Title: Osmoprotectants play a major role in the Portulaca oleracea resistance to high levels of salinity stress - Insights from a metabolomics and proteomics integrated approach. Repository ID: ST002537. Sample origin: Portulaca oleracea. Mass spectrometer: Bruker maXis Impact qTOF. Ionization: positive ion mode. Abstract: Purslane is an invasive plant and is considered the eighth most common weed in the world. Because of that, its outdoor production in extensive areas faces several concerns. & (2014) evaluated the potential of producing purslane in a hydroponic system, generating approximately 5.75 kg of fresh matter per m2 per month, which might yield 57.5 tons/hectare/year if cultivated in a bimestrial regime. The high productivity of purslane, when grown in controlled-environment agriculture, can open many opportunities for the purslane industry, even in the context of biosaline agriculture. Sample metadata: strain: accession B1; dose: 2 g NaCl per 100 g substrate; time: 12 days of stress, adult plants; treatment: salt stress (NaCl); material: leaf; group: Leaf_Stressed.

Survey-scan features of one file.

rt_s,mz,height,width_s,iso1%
520,374.1,4.6e3,4,-
521,339.1,1.5e4,4,24
522,842.3,3.6e4,4,47
522,864.2,4.0e3,3,-
527,872.3,2.5e4,4,47
529,818.4,5.3e3,3,-
529,167.1,4.5e3,4,-
530,383.2,1.3e4,4,25
530,423.2,6.3e3,5,27
530,221.1,4.2e4,4,15
530,418.2,2.6e4,4,23
530,123.1,3.2e3,4,-
534,219.1,6.6e3,3,-
535,237.1,5.8e3,4,-
540,342.2,3.2e3,4,-
544,448.2,3.9e3,5,-
547,269.1,4.3e3,4,-
547,453.2,3.7e3,5,-
549,338.2,6.8e3,4,-
549,343.1,3.2e3,4,-
550,375.2,3.3e3,4,-
550,320.2,9.7e3,4,-
551,693.3,3.8e3,4,49
557,388.2,8.3e3,4,26
557,393.1,3.3e3,4,-
565,325.1,3.3e3,5,-
572,455.2,3.3e3,3,-
573,253.1,4.2e3,3,-
573,271.2,5.8e3,4,25
577,748.3,3.7e3,4,46
584,693.3,3.9e3,4,-
585,695.3,3.5e3,4,50
591,401.2,3.6e3,4,-
591,441.2,3.6e3,5,-
597,693.3,6.1e3,5,50
597,337.1,3.6e3,4,-
599,340.2,4.6e3,4,-
601,304.2,5.2e3,4,-
601,322.2,5.1e3,4,32
611,121.1,5.0e3,211,-
614,430.2,3.1e3,4,-
617,325.1,3.6e3,4,-
617,343.1,4.5e3,4,-
634,326.2,2.8e4,4,21
634,488.3,7.0e3,4,32
634,510.3,3.2e3,4,-
634,308.2,4.8e3,4,-
658,177.1,4.3e3,4,-
659,577.2,3.7e3,5,-
659,357.1,9.5e3,4,-
659,339.1,7.6e3,4,21
675,425.2,3.4e3,5,-
675,137.1,4.3e3,5,-
676,420.2,4.0e3,5,-
676,594.3,3.7e3,4,38
682,173.2,3.1e3,5,-
692,84.1,8.9e3,375,-
695,226.2,1.6e4,5,17
744,102.1,3.3e3,256,-
754,193.2,3.6e3,9,-
755,228.2,7.2e3,10,19
755,175.1,3.2e3,10,-
766,158.2,3.7e3,6,-
778,118.1,9.4e3,371,-
783,98.5,4.6e3,68,-
786,318.3,3.4e3,4,-
788,118.1,8.4e3,2,-
789,118.1,1.0e4,2,-
790,96.0,7.5e3,58,-
791,87.0,1.0e4,114,-
794,211.0,1.0e4,4,-
795,193.0,1.6e4,4,-
803,118.1,9.3e3,14,-
807,118.1,9.2e3,5,13
816,193.0,1.3e4,4,-
816,211.0,7.2e3,4,-
818,118.1,1.0e4,6,-
820,118.1,9.5e3,5,-
827,118.1,9.2e3,5,-
827,288.3,3.4e3,5,-
829,118.1,9.5e3,3,-
833,118.1,9.5e3,4,-
833,451.2,3.6e3,26,-
840,167.1,3.6e3,4,-
847,118.1,9.5e3,3,-
850,353.3,3.9e3,4,-
850,118.1,1.2e4,9,-
850,240.1,3.4e3,6,-
852,345.1,6.2e3,5,20
852,479.1,4.9e3,7,-
852,719.2,4.2e3,5,51
852,193.0,3.3e3,6,-
852,323.1,3.7e4,5,21
852,305.1,1.6e5,5,18
852,284.3,1.1e4,14,25
853,394.1,1.0e4,7,23
853,461.1,4.9e3,7,-
853,396.1,4.5e3,7,-
853,456.1,3.5e3,7,-
854,538.0,4.6e3,9,-
854,354.3,6.5e3,5,27
855,175.1,3.9e3,4,-
855,359.2,3.9e3,4,-
860,118.1,1.1e4,13,-
867,89.0,5.7e3,63,-
868,109.5,7.2e3,46,-
869,107.0,4.1e3,39,-
871,451.2,3.5e3,24,-
871,88.0,1.2e4,69,-
872,118.1,9.5e3,4,-
873,97.0,2.4e4,76,-
874,108.5,1.7e4,69,-
875,118.1,1.0e4,17,-
876,263.9,3.2e3,50,-
876,98.0,9.8e3,47,-
877,100.5,5.8e3,45,-
877,261.9,6.5e3,46,-
879,106.0,1.0e4,44,-
879,284.9,3.2e3,41,-
879,149.0,4.0e3,7,-
880,99.5,1.3e4,67,-
882,111.0,3.6e3,41,-
882,116.0,3.5e3,41,-
885,243.9,5.4e3,47,-
887,284.3,3.5e3,4,-
891,118.1,8.3e3,9,-
893,335.3,4.1e3,5,-
893,339.3,4.0e3,13,-
896,339.3,5.6e3,3,-
898,167.0,4.2e3,13,-
898,124.1,3.1e3,7,-
899,307.2,4.2e3,7,-
900,329.2,4.7e3,8,-
900,220.0,3.1e3,12,-
901,338.3,2.2e4,15,27
904,150.0,8.3e3,5,-
904,279.2,1.1e4,2,-
904,317.1,7.3e3,4,-
905,149.0,9.5e4,5,-
905,579.3,5.0e3,4,34
905,301.1,7.5e4,5,17
905,205.1,3.3e4,4,13
906,279.2,7.1e3,1,-
906,316.1,3.2e3,3,-
908,124.1,4.8e3,3,-
913,228.2,3.5e3,1,-
916,228.2,7.2e3,3,20
916,722.5,4.0e3,6,56
917,282.3,3.6e3,24,-
917,727.5,3.1e3,5,37
918,678.5,7.0e3,5,45
918,683.4,4.0e3,5,39
918,327.2,4.3e3,2,-
920,634.5,1.1e4,5,41
920,639.4,5.5e3,5,45
920,295.2,7.0e3,4,-
920,595.4,5.0e3,6,41
920,262.2,4.7e3,4,-
921,590.4,1.3e4,6,39
921,522.6,4.3e3,45,-
921,158.2,3.6e3,58,-
921,349.3,3.1e3,3,-
921,315.2,1.7e4,4,23
921,327.2,5.8e3,3,-
921,371.3,4.5e3,4,-
921,339.3,1.1e4,12,-
922,546.4,1.2e4,5,57
922,383.3,5.9e3,15,-
923,551.4,6.6e3,6,-
923,507.3,1.0e4,5,35
923,502.4,8.6e3,5,41
923,463.3,1.2e4,5,31
924,375.3,1.7e4,5,23
924,419.3,1.5e4,5,25
924,458.3,6.4e3,5,30
924,227.1,5.2e3,5,-
924,397.3,4.2e3,5,34
924,550.6,3.8e3,90,-
924,331.2,3.1e3,4,-
926,425.2,1.3e4,4,31
928,254.2,8.7e3,4,23
929,124.1,1.1e4,90,-
929,270.3,4.6e3,5,-
936,102.1,1.0e4,30,-
937,329.2,1.8e4,5,25
937,219.1,5.3e3,4,-
939,637.9,3.3e3,25,-
939,309.2,3.2e3,3,-
940,280.3,4.0e3,6,-
942,251.0,4.3e3,4,-
942,650.4,3.2e3,5,-
943,87.0,3.3e3,61,-
943,635.5,3.2e3,21,-
943,606.4,4.3e3,5,46
944,600.5,3.7e3,5,38
945,102.1,9.6e3,4,-
945,562.3,4.3e3,4,36
945,284.3,3.4e3,37,-
945,567.3,4.5e3,4,35
945,523.3,4.3e3,4,-
945,385.3,1.1e4,2,-
946,556.4,4.6e3,6,37
946,512.4,6.4e3,5,36
947,517.4,4.2e3,4,-
947,479.2,3.4e3,5,-
947,468.4,7.1e3,5,30
948,429.3,1.4e4,5,26
948,473.3,7.4e3,5,26
948,357.2,5.6e3,5,-
948,407.3,5.5e3,4,33
948,424.4,5.2e3,5,-
948,297.2,1.9e4,5,22
948,319.3,1.9e4,5,22
948,275.3,4.6e3,5,-
948,380.3,3.4e3,4,-
949,341.3,4.8e4,5,24
949,385.3,2.8e4,5,22
949,363.3,1.7e4,5,27
950,102.1,1.1e4,5,-
952,421.3,3.2e3,3,-
953,658.5,4.5e3,29,-
953,355.3,1.1e4,8,-
954,614.5,6.4e3,25,40
954,102.1,1.1e4,2,-
954,575.4,4.4e3,20,-
955,421.3,3.8e3,4,-
955,570.5,8.0e3,28,39
955,619.4,3.9e3,20,-
956,531.4,6.2e3,27,-
956,527.4,3.5e3,5,-
957,526.4,1.0e4,25,31
957,487.4,9.1e3,25,37
958,399.3,1.6e4,25,-
958,482.4,9.2e3,25,37
958,355.3,1.6e4,5,26
958,443.3,1.6e4,26,24
959,400.3,4.1e3,25,-
959,102.1,1.1e4,3,-
959,377.3,9.3e3,22,-
959,333.3,5.9e3,17,26
960,642.5,3.2e3,4,-
961,102.1,1.1e4,10,-
961,217.1,3.2e3,83,-
962,355.3,1.2e4,10,-
962,507.9,3.2e3,15,-
962,575.4,3.7e3,1,-
965,195.1,3.6e3,14,-
965,438.4,5.3e3,26,-
966,579.9,3.3e3,18,-
967,575.4,3.5e3,7,-
972,256.3,9.2e3,5,18
973,338.3,4.5e3,9,-
975,102.1,1.1e4,2,-
976,425.3,5.7e3,5,-
978,369.3,5.7e3,5,-
979,283.3,7.1e3,2,-
979,311.3,3.6e3,8,-
979,194.1,3.3e3,8,-
981,282.3,5.1e4,6,21
981,265.3,5.0e3,6,-
982,102.1,1.2e4,21,-
984,102.1,1.2e4,21,-
985,397.3,9.9e3,21,-
985,371.2,3.2e3,11,-
986,270.3,4.3e3,5,-
989,413.3,5.6e3,10,33
989,429.2,3.1e3,11,-
989,393.3,2.3e4,2,-
991,371.3,5.1e3,2,-
991,393.3,3.1e4,3,-
994,393.3,3.4e4,2,-
995,371.3,6.0e3,7,27
995,409.3,6.7e3,11,35
995,413.3,3.8e3,9,-
996,394.3,9.5e3,10,20
996,457.3,5.0e3,17,-
1001,495.2,5.4e3,10,35
1002,479.2,6.2e3,10,32
1002,457.3,3.1e3,9,-
1002,435.3,3.1e3,9,-
1002,323.1,9.5e3,10,-
1003,305.1,1.0e4,12,-
1006,101.1,1.2e4,102,-
1008,393.3,4.6e3,1,-
1010,393.3,5.1e3,3,-
1012,608.9,4.0e3,18,42
1012,130.2,4.0e3,5,-
1012,523.3,3.2e3,5,-
1013,393.3,4.6e3,5,-
1013,371.2,6.2e3,10,29
1014,130.2,3.9e3,3,-
1015,178.1,1.3e4,10,14
1015,124.0,1.2e4,8,-
1015,273.1,7.3e3,105,-
1015,667.0,3.6e3,17,-
1015,609.4,3.3e3,19,-
1015,309.1,4.7e3,97,-
1016,611.4,5.1e3,6,-
1016,91.0,9.6e3,6,-
1017,227.0,1.2e4,5,-
1017,369.3,7.6e3,7,26
1017,159.0,6.6e3,6,-
1017,457.3,5.0e3,8,-
1017,256.3,3.8e3,9,-
1017,413.3,5.9e3,7,-
1017,669.4,3.2e3,9,39
1017,325.3,7.3e3,7,-
1018,242.9,1.5e4,7,-
1018,107.0,5.6e3,8,-
1018,378.9,4.5e3,5,-
1018,446.9,3.5e3,4,-
1018,174.9,3.4e3,7,-
1018,462.9,4.1e3,5,-
1019,102.1,2.9e4,10,-
1019,258.9,1.5e4,7,-
1020,394.9,4.6e3,6,-
1020,194.1,7.0e3,10,-
1021,410.8,4.1e3,6,-
1021,478.8,3.4e3,5,-
1021,485.3,3.3e3,8,-
1022,122.9,1.6e4,6,-
1022,274.9,1.4e4,5,-
1022,206.9,4.2e3,4,-
1022,190.9,6.2e3,6,-
1022,290.8,3.3e3,4,-
1023,264.8,3.5e3,4,-
1024,145.0,5.4e3,18,-
1024,422.3,4.3e3,3,-
1024,124.0,1.2e4,2,-
1024,325.3,8.6e3,7,27
1024,387.1,5.9e3,2,-
1024,403.1,5.1e3,3,-
1024,664.5,4.2e3,5,-
1024,262.0,3.9e3,3,-
1024,338.3,3.6e3,3,-
1024,406.3,3.2e3,4,-
1025,122.0,2.8e4,16,-
1025,118.0,2.1e4,3,17
1025,156.0,1.9e4,1,-
1025,284.3,1.2e4,2,19
1025,124.0,1.0e4,1,-
1025,132.0,8.2e3,16,-
1025,124.1,4.1e3,2,-
1025,485.8,3.1e3,3,-
1025,118.1,6.9e4,1,5
1025,247.2,2.1e4,2,11
1025,180.0,1.1e4,3,-
1025,471.8,9.3e3,2,-
1025,143.0,5.9e3,4,-
1025,489.8,5.7e3,2,-
1025,182.0,5.2e3,2,-
1025,467.8,4.8e3,2,-
1025,133.0,4.6e3,2,-
1025,133.9,4.0e3,23,-
1025,531.9,3.4e3,2,-
1025,513.8,3.3e3,2,-
1026,144.0,9.3e4,2,-
1026,162.0,6.3e4,2,4
1026,185.0,5.0e4,2,-
1026,146.0,3.8e4,2,-
1026,187.0,1.8e4,2,-
1026,141.0,1.2e4,3,-
1026,291.9,9.9e3,2,20
1026,115.0,8.3e3,1,-
1026,311.9,8.0e3,1,-
1026,320.9,7.8e3,2,-
1026,293.9,6.5e3,2,19
1026,128.0,5.4e3,2,-
1026,250.9,4.9e3,2,-
1026,268.9,4.9e3,2,-
1026,302.9,4.8e3,2,-
1026,453.8,4.4e3,2,-
1026,270.9,4.0e3,2,-
1026,322.9,3.8e3,3,-
1026,252.9,3.7e3,2,-
1026,281.9,3.7e3,1,-
1026,286.9,3.7e3,2,-
1026,224.1,4.0e4,3,15
1026,106.0,3.8e4,3,-
1026,164.0,2.3e4,2,-
1026,80.0,1.5e4,2,-
1026,97.5,1.2e4,3,-
1026,140.0,9.3e3,2,-
1026,309.9,9.2e3,2,24
1026,93.0,8.2e3,2,-
1026,332.9,4.7e3,1,-
1026,142.0,4.0e3,2,-
1026,151.0,3.8e3,3,-
1026,172.0,3.8e3,3,-
1026,121.0,3.3e3,3,-
1026,94.0,3.1e3,3,-
1026,88.0,2.8e5,2,-
1026,97.0,2.8e5,2,-
1026,99.5,2.5e5,1,-
1026,108.5,1.7e5,2,-
1026,100.5,1.1e5,2,12
1026,98.0,9.6e4,3,3
1026,89.0,8.6e4,2,14
1026,109.5,6.1e4,3,12
1026,111.0,5.4e4,2,-
